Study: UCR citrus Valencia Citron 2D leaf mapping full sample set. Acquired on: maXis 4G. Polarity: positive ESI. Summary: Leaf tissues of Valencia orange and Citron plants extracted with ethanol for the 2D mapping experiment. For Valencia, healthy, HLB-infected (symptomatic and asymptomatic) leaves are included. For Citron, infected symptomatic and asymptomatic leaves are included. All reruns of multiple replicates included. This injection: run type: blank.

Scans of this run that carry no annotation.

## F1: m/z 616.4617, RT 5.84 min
|peak_mz|RelativeIntensity|
|---|---|
|99.0780|535|
|100.0753|162|
|115.0702|338|
|117.0898|999|
|119.0791|134|
|135.0963|155|
|154.9638|162|
|175.0982|141|
|175.1319|471|
|176.1409|176|
|193.1169|218|
|281.1778|394|
|289.0915|155|
|290.1532|134|
|315.0857|204|
|323.1417|148|
|349.2419|176|
|373.1054|197|
|401.2068|141|
|405.2101|267|
|410.0595|225|
|424.9164|176|
|541.4194|225|
|599.4308|584|
|600.4246|232|
|601.3272|148|
|602.4470|155|
|616.4702|908|

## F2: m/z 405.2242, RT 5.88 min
|peak_mz|RelativeIntensity|
|---|---|
|91.0364|52|
|99.9789|56|
|101.0933|54|
|129.0229|50|
|140.9967|66|
|147.1164|50|
|241.0898|68|
|263.0936|66|
|269.1021|66|
|270.2421|52|
|281.0578|47|
|296.1782|70|
|297.1174|66|
|299.1223|47|
|342.2505|56|
|344.2343|47|
|345.2265|54|
|348.1145|59|
|352.9014|59|
|353.6812|50|
|368.1891|102|
|373.0888|142|
|385.1419|61|
|388.0752|54|
|389.2440|47|
|403.1437|52|
|403.2214|47|
|405.2203|999|

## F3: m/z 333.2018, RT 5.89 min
|peak_mz|RelativeIntensity|
|---|---|
|96.0854|84|
|121.0530|74|
|129.0121|49|
|153.0836|71|
|164.0414|54|
|220.0553|49|
|228.9742|76|
|241.0339|64|
|250.9870|47|
|256.9420|52|
|275.1775|42|
|281.0475|71|
|324.1962|79|
|331.2059|175|
|333.2025|999|

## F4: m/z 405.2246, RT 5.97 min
|peak_mz|RelativeIntensity|
|---|---|
|95.0759|31|
|109.0993|26|
|117.0917|55|
|175.1327|36|
|177.1274|27|
|187.0447|53|
|194.9854|32|
|231.0413|38|
|233.1669|27|
|271.0860|33|
|273.0721|56|
|291.2102|37|
|301.0466|32|
|330.0797|32|
|332.0519|31|
|340.1473|31|
|347.0837|38|
|348.0730|35|
|357.0526|29|
|359.0307|42|
|375.0697|135|
|376.0761|27|
|383.2679|37|
|385.1357|29|
|390.0947|96|
|403.1476|35|
|403.2291|29|
|405.2241|999|

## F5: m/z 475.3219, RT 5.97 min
|peak_mz|RelativeIntensity|
|---|---|
|191.0636|49|
|195.0985|67|
|221.1510|56|
|247.1590|69|
|266.9983|46|
|285.0123|59|
|360.1529|97|
|362.9003|67|
|368.1413|49|
|379.1785|49|
|379.7538|41|
|381.2072|82|
|389.0617|51|
|391.1441|44|
|395.1226|41|
|403.1564|64|
|406.1083|44|
|416.9424|51|
|429.1674|61|
|430.0770|72|
|431.1755|41|
|436.9610|49|
|460.2782|72|
|468.1432|59|
|472.3114|115|
|473.1750|115|
|473.2900|154|
|475.3248|999|

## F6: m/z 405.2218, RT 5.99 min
|peak_mz|RelativeIntensity|
|---|---|
|91.0393|88|
|117.0894|65|
|145.1178|68|
|165.0317|62|
|165.0510|104|
|175.0287|68|
|182.9926|91|
|184.0625|78|
|203.0735|81|
|227.1237|62|
|237.1629|84|
|289.0334|62|
|315.0499|78|
|347.0720|133|
|357.0529|68|
|358.0593|75|
|360.0436|75|
|365.1070|65|
|369.2273|75|
|373.1093|88|
|374.0507|133|
|374.0924|65|
|375.0675|298|
|377.0444|65|
|377.0753|217|
|403.1400|130|
|403.1767|75|
|405.2248|999|

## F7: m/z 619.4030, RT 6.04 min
|peak_mz|RelativeIntensity|
|---|---|
|101.0952|23|
|119.0848|33|
|137.0568|26|
|170.0915|18|
|177.0496|18|
|230.2453|16|
|243.1211|19|
|251.1299|21|
|269.9351|22|
|284.0811|22|
|303.0156|26|
|333.2427|18|
|351.1879|29|
|375.2730|18|
|403.1463|20|
|409.0707|35|
|410.0983|34|
|429.0322|30|
|434.3124|23|
|462.2043|28|
|463.0659|15|
|481.1494|21|
|514.2618|16|
|616.1754|17|
|616.4313|17|
|616.4855|16|
|617.3806|97|
|619.4030|999|

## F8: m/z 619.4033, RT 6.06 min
|peak_mz|RelativeIntensity|
|---|---|
|117.0592|17|
|117.0862|17|
|145.1013|15|
|164.9580|14|
|198.0969|18|
|213.0535|14|
|271.1194|11|
|277.1805|12|
|327.1761|14|
|353.0453|17|
|355.1349|11|
|371.2300|15|
|372.2600|15|
|381.0825|13|
|395.2422|13|
|409.1033|15|
|443.2629|12|
|461.3122|11|
|463.0883|12|
|465.1672|13|
|515.2255|17|
|531.2888|15|
|557.2032|13|
|586.9698|12|
|605.4102|22|
|616.4062|11|
|617.3849|124|
|619.4025|999|

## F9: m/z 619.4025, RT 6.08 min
|peak_mz|RelativeIntensity|
|---|---|
|109.0646|12|
|155.0674|14|
|175.1350|17|
|179.0443|11|
|185.0779|12|
|235.1444|18|
|268.9248|10|
|289.9954|12|
|311.1656|16|
|351.1830|11|
|365.0765|14|
|383.1291|11|
|429.2848|12|
|438.1947|12|
|447.2189|16|
|462.2210|12|
|539.9962|11|
|543.3539|20|
|545.1932|13|
|548.3551|14|
|561.3532|11|
|575.3224|11|
|616.2646|22|
|616.3153|17|
|616.4460|23|
|616.7654|15|
|617.3907|69|
|619.4026|999|

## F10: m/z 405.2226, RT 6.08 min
|peak_mz|RelativeIntensity|
|---|---|
|101.1022|100|
|121.0995|92|
|128.9603|115|
|154.1258|92|
|158.1251|76|
|169.9645|48|
|171.1088|88|
|173.1276|119|
|193.1463|72|
|221.1749|103|
|252.0876|48|
|254.2495|80|
|291.2193|80|
|298.2261|56|
|298.2728|115|
|317.0229|92|
|339.0759|76|
|347.0667|143|
|347.1641|119|
|357.2326|92|
|359.2057|76|
|361.0881|100|
|373.0895|239|
|375.0565|115|
|387.3487|56|
|403.1354|171|
|403.3501|131|
|405.2231|999|

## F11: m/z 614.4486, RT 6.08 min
|peak_mz|RelativeIntensity|
|---|---|
|87.0417|604|
|101.0651|230|
|115.0731|911|
|116.0713|395|
|117.0945|296|
|175.1309|307|
|233.1779|483|
|239.1196|307|
|297.1014|263|
|297.7511|384|
|309.2401|209|
|344.1546|230|
|352.1637|307|
|365.1942|241|
|372.2808|285|
|383.0797|220|
|385.1169|230|
|404.1351|307|
|408.7165|329|
|408.9484|318|
|511.2095|252|
|512.2411|263|
|555.2104|318|
|563.2290|241|
|567.2567|220|
|588.1923|263|
|589.1989|230|
|614.4418|999|

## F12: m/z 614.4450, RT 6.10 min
|peak_mz|RelativeIntensity|
|---|---|
|101.0941|240|
|115.0733|269|
|117.0867|567|
|132.0744|384|
|168.0366|211|
|175.1296|730|
|176.1227|327|
|203.0484|307|
|236.1165|192|
|239.1416|250|
|281.0144|365|
|297.0309|221|
|355.0452|211|
|393.2254|202|
|394.1954|250|
|403.1286|173|
|404.6784|202|
|430.1710|183|
|443.0967|327|
|462.2293|298|
|488.1240|183|
|498.2168|240|
|502.1848|230|
|503.6142|183|
|549.7485|240|
|579.4005|202|
|612.3539|269|
|614.4438|999|

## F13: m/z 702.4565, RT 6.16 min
|peak_mz|RelativeIntensity|
|---|---|
|88.0728|92|
|106.0845|278|
|107.0844|20|
|119.0822|64|
|227.1987|75|
|270.2414|80|
|288.2527|999|
|289.2569|162|
|415.2102|28|

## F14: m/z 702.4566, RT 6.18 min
|peak_mz|RelativeIntensity|
|---|---|
|106.0845|214|
|107.0900|55|
|120.0888|55|
|135.0752|101|
|184.1348|82|
|203.1035|101|
|227.2031|101|
|228.9689|62|
|247.0760|50|
|270.2403|103|
|287.1581|55|
|288.2521|999|
|288.8632|62|
|289.0669|53|
|289.2558|156|
|334.1835|60|
|337.2339|62|
|391.2554|79|
|392.2535|58|
|411.1246|53|
|434.0521|53|
|437.1926|53|
|439.0305|67|
|443.1883|74|
|448.0963|53|
|505.2070|55|
|583.2481|65|
|624.3622|53|

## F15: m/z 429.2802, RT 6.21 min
|peak_mz|RelativeIntensity|
|---|---|
|119.0825|36|
|126.0264|26|
|137.0553|36|
|173.0211|28|
|217.0947|43|
|225.1393|40|
|237.1369|31|
|281.1239|71|
|301.0757|31|
|303.1635|28|
|341.1335|49|
|341.1755|38|
|346.0458|29|
|394.3474|24|
|397.2531|42|
|410.2946|43|
|415.1991|28|
|427.2643|19|
|429.2811|999|

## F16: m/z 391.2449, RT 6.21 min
|peak_mz|RelativeIntensity|
|---|---|
|155.1012|84|
|156.0908|81|
|163.0730|119|
|175.0379|91|
|183.0778|95|
|216.0154|60|
|223.1464|102|
|245.1503|49|
|266.0215|95|
|302.0409|49|
|303.0821|77|
|313.0656|74|
|328.0957|186|
|329.0891|165|
|331.0820|95|
|340.0563|49|
|341.0475|144|
|342.0624|70|
|344.0879|74|
|345.0834|56|
|356.0920|361|
|359.0712|589|
|373.0679|74|
|374.1062|151|
|375.0997|126|
|376.0998|81|
|389.1217|999|
|391.2468|561|

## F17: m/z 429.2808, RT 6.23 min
|peak_mz|RelativeIntensity|
|---|---|
|119.0865|98|
|126.0256|82|
|203.1080|85|
|216.1315|82|
|225.1378|35|
|301.1484|57|
|307.2565|47|
|326.9599|63|
|344.9753|95|
|346.9676|63|
|350.2433|76|
|359.1417|41|
|361.1342|60|
|387.2186|57|
|392.1519|114|
|394.1322|89|
|415.0296|123|
|426.1620|79|
|427.2659|136|
|429.2819|999|

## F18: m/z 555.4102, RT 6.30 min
|peak_mz|RelativeIntensity|
|---|---|
|117.0895|999|
|118.0948|99|
|155.0975|118|
|175.1323|149|
|212.9472|65|
|233.1674|403|
|234.1752|74|
|289.1908|96|
|291.2174|65|
|336.0951|74|
|363.1577|96|
|391.1290|53|
|391.1594|87|
|439.2173|59|
|458.0935|37|
|553.3223|47|
|553.8036|62|

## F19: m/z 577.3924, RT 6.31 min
|peak_mz|RelativeIntensity|
|---|---|
|112.0459|22|
|125.0939|41|
|149.1339|29|
|235.1670|23|
|244.1936|20|
|245.9933|24|
|257.0927|15|
|258.9919|17|
|261.2146|48|
|279.0455|24|
|297.2366|16|
|335.2559|32|
|345.2453|24|
|353.2631|21|
|360.2970|14|
|362.2207|20|
|429.2725|25|
|487.1777|18|
|523.0308|18|
|544.3376|17|
|561.4147|27|
|563.7512|30|
|564.1904|16|
|574.2953|28|
|574.4485|30|
|575.0150|14|
|575.3748|143|
|577.3923|999|

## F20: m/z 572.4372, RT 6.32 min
|peak_mz|RelativeIntensity|
|---|---|
|109.0972|161|
|113.0226|170|
|117.0869|616|
|118.0858|187|
|132.0388|170|
|133.0806|98|
|165.1299|232|
|175.1236|223|
|222.0293|294|
|233.1518|143|
|234.1738|285|
|235.9979|178|
|256.1574|143|
|257.1817|152|
|291.2176|187|
|373.1281|187|
|391.1447|268|
|393.1218|152|
|409.1536|152|
|452.9452|143|
|517.3264|143|
|553.3084|116|
|555.4006|571|
|556.4743|196|
|570.4193|223|
|572.4387|999|

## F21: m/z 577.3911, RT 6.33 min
|peak_mz|RelativeIntensity|
|---|---|
|98.9827|26|
|117.0891|26|
|134.0719|26|
|175.1042|13|
|175.1315|28|
|236.0921|25|
|261.2135|47|
|285.1844|18|
|288.2449|26|
|353.2752|13|
|399.0998|25|
|403.2049|19|
|410.0876|18|
|442.0368|18|
|476.2707|16|
|492.6529|28|
|496.7590|17|
|511.2486|22|
|561.3799|22|
|574.3023|25|
|575.3693|161|
|577.3936|999|

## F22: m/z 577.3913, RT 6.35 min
|peak_mz|RelativeIntensity|
|---|---|
|136.0749|34|
|167.1082|54|
|199.1258|39|
|217.1428|39|
|223.9771|34|
|243.2079|52|
|257.1509|32|
|257.1928|58|
|279.2331|39|
|285.1702|32|
|294.1689|41|
|337.1110|47|
|353.2678|54|
|377.2229|34|
|379.1949|60|
|413.6646|60|
|441.1134|47|
|462.2719|37|
|555.3043|34|
|561.3478|43|
|575.0361|30|
|575.3692|118|
|577.3947|999|

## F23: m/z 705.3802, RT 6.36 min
|peak_mz|RelativeIntensity|
|---|---|
|105.0715|34|
|165.1308|63|
|169.0793|46|
|175.1324|34|
|183.1751|57|
|189.1343|27|
|200.1511|35|
|215.0752|30|
|239.1216|30|
|268.1291|52|
|291.1994|37|
|302.0184|41|
|315.1715|32|
|332.2315|42|
|357.0948|42|
|375.1689|34|
|405.1760|30|
|407.2386|32|
|410.3061|34|
|430.9620|52|
|435.2122|59|
|484.2185|34|
|587.3523|37|
|595.4370|42|
|629.0868|34|
|635.0043|37|
|701.3846|46|
|705.3784|999|

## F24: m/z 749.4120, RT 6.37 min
|peak_mz|RelativeIntensity|
|---|---|
|106.0721|50|
|117.0859|33|
|133.0845|30|
|170.1035|28|
|177.1198|29|
|189.0190|26|
|223.1135|25|
|253.1753|31|
|292.1602|33|
|317.0611|28|
|346.1908|40|
|347.1721|34|
|374.2062|34|
|391.1390|28|
|405.2142|26|
|476.3131|33|
|479.2464|28|
|513.1302|26|
|530.1480|33|
|532.6959|40|
|673.2909|34|
|679.4478|40|
|705.4272|26|
|729.4298|26|
|735.4429|28|
|745.4564|45|
|746.4467|31|
|749.4063|999|

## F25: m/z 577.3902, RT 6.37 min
|peak_mz|RelativeIntensity|
|---|---|
|255.1948|62|
|257.9539|59|
|269.1549|95|
|373.1235|43|
|388.1214|138|
|410.6516|102|
|412.0918|49|
|459.1990|43|
|490.2291|82|
|545.1963|49|
|574.1655|69|
|575.1551|75|
|575.3437|118|
|575.3839|206|
|577.3959|999|

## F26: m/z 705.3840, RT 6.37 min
|peak_mz|RelativeIntensity|
|---|---|
|105.0650|146|
|117.0868|83|
|133.0842|75|
|135.0760|79|
|147.8149|71|
|173.0450|112|
|176.1351|83|
|205.0122|79|
|220.0847|92|
|275.0966|75|
|303.0346|96|
|329.2205|125|
|331.1819|75|
|343.1284|112|
|356.0703|75|
|367.2591|71|
|373.1339|146|
|391.2770|67|
|401.2628|92|
|406.1620|71|
|411.1355|71|
|573.6765|92|
|621.2838|83|
|683.2528|79|
|684.3979|79|
|689.7924|108|
|702.4086|71|
|705.3807|999|

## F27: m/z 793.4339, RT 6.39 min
|peak_mz|RelativeIntensity|
|---|---|
|93.0679|34|
|105.0670|51|
|128.0625|32|
|129.0656|30|
|133.0830|32|
|147.0773|85|
|177.1332|32|
|243.0838|34|
|246.1196|59|
|281.0065|34|
|319.1379|36|
|343.1673|34|
|391.1924|34|
|404.2419|37|
|463.2528|38|
|471.1436|32|
|479.2204|40|
|479.2708|40|
|551.3299|48|
|675.4477|32|
|679.4584|42|
|772.4678|33|
|775.3054|38|
|789.4691|60|
|790.4685|34|
|791.3950|45|
|791.4691|52|
|793.4338|999|

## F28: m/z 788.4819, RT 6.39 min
|peak_mz|RelativeIntensity|
|---|---|
|89.0581|134|
|105.0688|279|
|122.0709|128|
|134.0911|162|
|147.0760|134|
|149.0932|363|
|210.1273|179|
|295.1810|162|
|296.1547|117|
|334.2047|140|
|335.2373|140|
|339.1912|134|
|343.1270|156|
|353.2208|123|
|374.1760|140|
|393.2122|190|
|442.2641|151|
|463.2552|123|
|487.2874|145|
|489.2219|123|
|490.2884|190|
|565.7681|140|
|571.3707|179|
|605.4039|156|
|771.4471|179|
|772.4656|140|
|773.4534|123|
|788.4789|999|

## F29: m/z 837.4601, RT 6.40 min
|peak_mz|RelativeIntensity|
|---|---|
|117.0891|20|
|133.0842|41|
|135.0801|23|
|141.0612|24|
|199.0818|20|
|206.1225|21|
|207.0770|28|
|214.1433|18|
|225.1295|22|
|229.1463|20|
|232.0950|22|
|237.1426|24|
|253.1422|26|
|275.1976|34|
|315.1091|18|
|331.2083|22|
|350.2743|22|
|445.1172|18|
|523.2869|19|
|526.2260|18|
|587.2009|20|
|674.7274|24|
|759.3291|19|
|816.4991|24|
|833.4335|22|
|833.5100|104|
|834.5062|59|
|837.4582|999|

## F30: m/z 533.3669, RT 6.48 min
|peak_mz|RelativeIntensity|
|---|---|
|89.0585|66|
|100.1124|66|
|105.0691|68|
|193.0264|78|
|205.0891|93|
|207.0526|63|
|222.0316|40|
|223.0982|48|
|229.1397|53|
|242.0977|55|
|267.1616|48|
|331.2142|50|
|333.1749|43|
|343.1266|43|
|369.2446|73|
|392.1418|81|
|402.1904|53|
|427.7757|43|
|438.1494|76|
|463.2408|55|
|496.2034|55|
|500.2175|81|
|530.2867|53|
|530.4149|61|
|531.0514|48|
|531.3333|93|
|531.3584|106|
|533.3612|999|

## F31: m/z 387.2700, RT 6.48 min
|peak_mz|RelativeIntensity|
|---|---|
|81.0287|56|
|118.0368|68|
|165.0511|56|
|172.0759|103|
|187.1114|53|
|243.1850|68|
|257.2080|53|
|299.0786|38|
|316.0572|92|
|316.1415|44|
|331.0829|127|
|356.0944|56|
|379.0785|50|
|385.2218|65|
|387.2717|999|

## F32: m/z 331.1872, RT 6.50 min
|peak_mz|RelativeIntensity|
|---|---|
|105.0316|74|
|149.0541|36|
|229.1913|54|
|252.0424|48|
|253.0933|45|
|268.2618|452|
|269.2734|164|
|270.2432|59|
|274.1901|71|
|289.9603|65|
|293.9555|42|
|306.1178|86|
|328.0777|42|
|329.1700|36|
|329.3086|65|
|331.1913|999|

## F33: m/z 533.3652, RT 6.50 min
|peak_mz|RelativeIntensity|
|---|---|
|88.0821|53|
|117.0797|65|
|147.0847|49|
|202.0172|37|
|279.9745|32|
|289.0614|25|
|319.1013|30|
|363.1430|44|
|365.9523|40|
|370.6614|39|
|375.2407|32|
|381.1442|26|
|392.1481|47|
|405.2260|23|
|432.1826|37|
|434.9005|33|
|467.0925|37|
|469.1565|40|
|484.1394|39|
|487.1907|33|
|489.3145|26|
|523.9103|28|
|527.5833|26|
|530.2825|32|
|531.1906|72|
|531.2955|137|
|531.3537|104|
|533.3672|999|

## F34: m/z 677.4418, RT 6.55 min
|peak_mz|RelativeIntensity|
|---|---|
|117.0881|24|
|161.0186|33|
|165.0482|32|
|233.0747|29|
|251.9155|42|
|299.1483|23|
|312.0641|27|
|330.1925|37|
|354.2176|27|
|357.1372|28|
|360.1619|29|
|365.1594|28|
|369.1154|35|
|381.1394|28|
|429.2814|24|
|519.0856|40|
|527.3254|28|
|530.5818|28|
|560.0618|37|
|562.3524|33|
|590.2393|25|
|592.3666|31|
|641.0861|24|
|674.2347|31|
|675.3088|24|
|675.4192|220|
|675.9395|41|
|677.4460|999|

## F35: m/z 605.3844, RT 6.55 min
|peak_mz|RelativeIntensity|
|---|---|
|145.0319|64|
|155.0560|53|
|167.0003|67|
|177.0461|85|
|195.1358|46|
|217.0315|71|
|233.0295|102|
|278.9280|74|
|303.0298|81|
|314.1678|49|
|356.9143|56|
|403.1333|49|
|406.2440|85|
|413.2190|42|
|517.2130|60|
|545.3810|74|
|580.2670|92|
|584.0867|67|
|602.2040|60|
|603.1287|46|
|603.3102|92|
|605.3894|999|

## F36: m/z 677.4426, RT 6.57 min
|peak_mz|RelativeIntensity|
|---|---|
|117.0934|14|
|149.1194|15|
|173.0786|13|
|175.1285|46|
|182.8980|14|
|189.0924|15|
|190.9442|13|
|205.0602|15|
|211.0531|12|
|217.1093|13|
|334.0833|15|
|348.1701|13|
|350.1715|16|
|350.2589|15|
|354.0962|21|
|357.1429|13|
|369.1519|16|
|389.1236|12|
|514.2485|12|
|525.2563|14|
|593.1932|12|
|596.7792|13|
|619.3881|21|
|639.2322|15|
|659.0329|12|
|669.5150|12|
|675.4267|103|
|677.4418|999|

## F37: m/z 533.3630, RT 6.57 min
|peak_mz|RelativeIntensity|
|---|---|
|129.0875|69|
|167.0188|63|
|185.1353|58|
|239.0628|55|
|263.2103|61|
|275.0714|55|
|296.1361|55|
|303.1517|113|
|312.1580|47|
|362.7641|77|
|363.1302|50|
|364.1332|66|
|385.1935|52|
|399.1439|44|
|405.3026|44|
|431.2140|50|
|458.1725|72|
|489.1997|52|
|495.2919|33|
|503.7331|80|
|514.2593|110|
|515.1458|33|
|530.3306|124|
|530.8839|44|
|531.2051|33|
|531.2826|436|
|531.3476|72|
|533.3635|999|

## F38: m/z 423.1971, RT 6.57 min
|peak_mz|RelativeIntensity|
|---|---|
|95.0456|140|
|119.0819|105|
|213.1418|83|
|259.0840|53|
|334.1747|96|
|336.0489|75|
|341.1699|83|
|413.6513|131|
|417.1573|70|
|423.1956|999|

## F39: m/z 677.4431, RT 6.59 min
|peak_mz|RelativeIntensity|
|---|---|
|117.0859|12|
|147.1156|15|
|149.0816|12|
|155.0677|14|
|171.0258|17|
|211.1547|21|
|232.0036|15|
|233.1778|17|
|283.0850|25|
|291.1965|22|
|333.2037|16|
|357.1286|17|
|361.1373|14|
|367.2493|22|
|387.2387|14|
|393.2555|13|
|399.1359|17|
|405.1638|14|
|445.2713|26|
|447.2761|14|
|503.2214|19|
|519.3240|13|
|547.3746|14|
|619.4210|17|
|674.4815|17|
|675.3672|22|
|675.4186|70|
|677.4422|999|

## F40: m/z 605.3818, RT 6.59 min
|peak_mz|RelativeIntensity|
|---|---|
|110.0580|51|
|193.0506|55|
|213.1565|49|
|220.0574|39|
|241.0135|37|
|283.1525|41|
|299.0596|49|
|369.1853|37|
|371.0443|33|
|419.2368|35|
|423.1990|27|
|452.1652|53|
|479.2821|43|
|487.0795|45|
|502.1917|37|
|505.2846|31|
|529.3323|35|
|539.2516|39|
|545.3555|51|
|547.3634|31|
|551.4538|39|
|590.6714|37|
|602.3915|41|
|603.3818|37|
|603.5757|61|
|605.3848|999|

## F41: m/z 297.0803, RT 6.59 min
|peak_mz|RelativeIntensity|
|---|---|
|97.0998|65|
|99.0762|56|
|164.9488|59|
|169.0486|96|
|180.9396|53|
|192.9754|65|
|194.9807|56|
|194.9948|84|
|207.0267|134|
|209.0093|81|
|210.9858|84|
|220.9511|75|
|225.0420|134|
|226.0361|96|
|227.0270|162|
|248.9855|143|
|265.0071|59|
|265.0214|106|
|266.0214|62|
|266.9957|473|
|267.9949|162|
|269.0103|62|
|281.0484|691|
|282.0500|233|
|283.0276|999|
|284.0295|355|
|285.0025|68|
|285.0217|75|

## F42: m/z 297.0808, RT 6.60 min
|peak_mz|RelativeIntensity|
|---|---|
|109.0759|33|
|125.0953|36|
|178.9958|62|
|191.0023|82|
|195.0447|41|
|207.0302|166|
|209.0141|52|
|210.9882|74|
|220.9897|38|
|223.0228|125|
|225.0400|499|
|226.0378|57|
|227.0325|37|
|228.0185|46|
|248.9854|190|
|249.9763|57|
|265.0156|437|
|266.9957|637|
|268.9926|159|
|281.0494|663|
|282.0460|155|
|282.9568|38|
|283.0300|999|
|284.0328|260|
|284.1396|34|
|285.0227|82|
|286.0116|53|
|288.8033|34|

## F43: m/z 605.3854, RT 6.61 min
|peak_mz|RelativeIntensity|
|---|---|
|134.0962|45|
|158.0721|80|
|177.1118|74|
|202.0881|92|
|219.1449|54|
|225.0366|45|
|251.1470|56|
|273.1337|65|
|284.9930|92|
|291.2158|59|
|299.0500|39|
|305.2218|54|
|331.2131|54|
|357.2204|42|
|369.1486|42|
|444.1968|51|
|444.9566|48|
|475.1980|48|
|487.3350|86|
|538.3217|83|
|545.3708|137|
|581.3171|56|
|583.2861|65|
|602.3572|39|
|603.3616|45|
|603.3985|51|
|603.4313|56|
|605.3862|999|

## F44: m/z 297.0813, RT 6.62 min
|peak_mz|RelativeIntensity|
|---|---|
|109.0992|70|
|133.1013|64|
|151.0220|62|
|190.9966|171|
|191.9996|60|
|205.0164|78|
|206.0100|70|
|207.0307|199|
|209.0123|140|
|210.9921|90|
|212.9964|64|
|223.0243|90|
|225.0418|588|
|226.0386|80|
|227.0343|102|
|228.0225|128|
|248.9859|116|
|249.9887|72|
|265.0187|363|
|266.0195|100|
|266.9991|803|
|267.9937|215|
|268.9980|116|
|281.0494|999|
|282.0497|211|
|283.0287|973|
|284.0269|195|
|297.0803|92|

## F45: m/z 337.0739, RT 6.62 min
|peak_mz|RelativeIntensity|
|---|---|
|131.0814|36|
|139.1090|36|
|141.1268|58|
|188.9713|68|
|215.1349|34|
|223.0558|48|
|225.0324|48|
|241.9255|39|
|284.0508|68|
|291.1771|53|
|299.0547|77|
|301.0340|77|
|319.2253|56|
|321.3798|73|
|335.2097|48|
|337.0732|999|

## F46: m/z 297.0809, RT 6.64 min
|peak_mz|RelativeIntensity|
|---|---|
|91.0554|192|
|123.0288|112|
|144.0821|75|
|151.0223|85|
|175.1212|123|
|190.9941|75|
|195.0318|118|
|205.0107|139|
|206.9265|118|
|209.0092|235|
|211.1102|176|
|222.7653|69|
|223.0313|102|
|223.8370|123|
|225.0398|684|
|226.0366|235|
|227.0343|182|
|227.1308|85|
|246.9667|134|
|249.9849|155|
|265.0181|438|
|266.9977|550|
|277.2184|118|
|277.9949|123|
|281.0472|999|
|282.0549|315|
|283.0269|940|
|284.0380|230|

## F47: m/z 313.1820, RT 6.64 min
|peak_mz|RelativeIntensity|
|---|---|
|85.0992|84|
|88.0191|60|
|140.0451|79|
|147.0310|103|
|161.0115|65|
|190.9878|119|
|191.0011|138|
|197.0587|65|
|207.0298|414|
|208.0276|97|
|209.0111|181|
|223.0620|847|
|224.0631|111|
|224.1670|81|
|225.0401|999|
|226.0431|95|
|226.9729|68|
|227.0209|181|
|229.0042|81|
|265.0257|68|
|266.9979|97|
|277.2537|79|
|287.0141|65|
|295.1672|68|
|299.0580|414|
|300.0594|108|
|300.0934|100|
|313.1816|439|

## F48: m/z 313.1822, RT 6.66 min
|peak_mz|RelativeIntensity|
|---|---|
|95.0859|77|
|105.0663|77|
|117.0713|70|
|120.0915|92|
|121.0646|107|
|137.1311|103|
|140.9990|70|
|158.9936|103|
|177.0185|103|
|179.0042|77|
|184.0850|96|
|185.1540|81|
|207.0329|122|
|210.0114|100|
|211.0804|81|
|223.0623|999|
|223.1597|100|
|224.0724|140|
|225.0382|995|
|226.0400|111|
|227.0426|103|
|265.0166|173|
|283.0247|155|
|299.0595|262|
|300.0628|210|
|301.0578|111|
|311.1465|77|
|313.1835|590|

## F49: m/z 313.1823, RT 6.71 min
|peak_mz|RelativeIntensity|
|---|---|
|85.0983|227|
|91.0525|490|
|95.0828|69|
|102.0905|83|
|109.0986|107|
|119.0934|78|
|147.1187|72|
|153.0643|66|
|164.0804|86|
|165.9949|101|
|179.1413|66|
|185.0282|95|
|199.0384|72|
|199.1435|66|
|207.0303|124|
|213.0588|127|
|223.0641|475|
|231.0766|83|
|237.1610|72|
|259.2101|130|
|261.2216|95|
|292.2002|66|
|295.1685|121|
|299.0483|104|
|300.0648|92|
|302.1573|66|
|310.0739|81|
|313.1837|999|

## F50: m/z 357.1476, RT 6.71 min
|peak_mz|RelativeIntensity|
|---|---|
|83.0829|142|
|92.0554|115|
|123.1154|96|
|158.9974|101|
|221.1176|78|
|222.9830|119|
|240.8971|87|
|258.9821|78|
|265.2150|124|
|285.8846|78|
|295.2238|87|
|298.8805|64|
|299.0596|220|
|313.9732|96|
|314.1852|206|
|323.9236|133|
|331.1827|69|
|331.2693|92|
|332.1886|110|
|333.1760|92|
|334.1892|78|
|337.2678|55|
|338.9290|87|
|340.9387|78|
|344.1281|64|
|355.1375|115|
|355.2388|92|
|357.1434|999|

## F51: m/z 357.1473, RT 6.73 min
|peak_mz|RelativeIntensity|
|---|---|
|83.0840|170|
|109.0637|135|
|145.1007|92|
|172.0865|117|
|187.0204|99|
|199.1450|74|
|204.0313|85|
|229.0666|78|
|231.1140|74|
|260.0020|117|
|281.1495|131|
|283.0312|99|
|285.9584|92|
|289.0682|92|
|303.9052|149|
|304.9006|96|
|313.1754|99|
|314.1868|92|
|316.1930|99|
|321.9245|81|
|331.1893|110|
|332.2073|223|
|333.1897|85|
|338.8881|81|
|338.9323|120|
|339.2343|85|
|342.9265|156|
|357.1460|999|
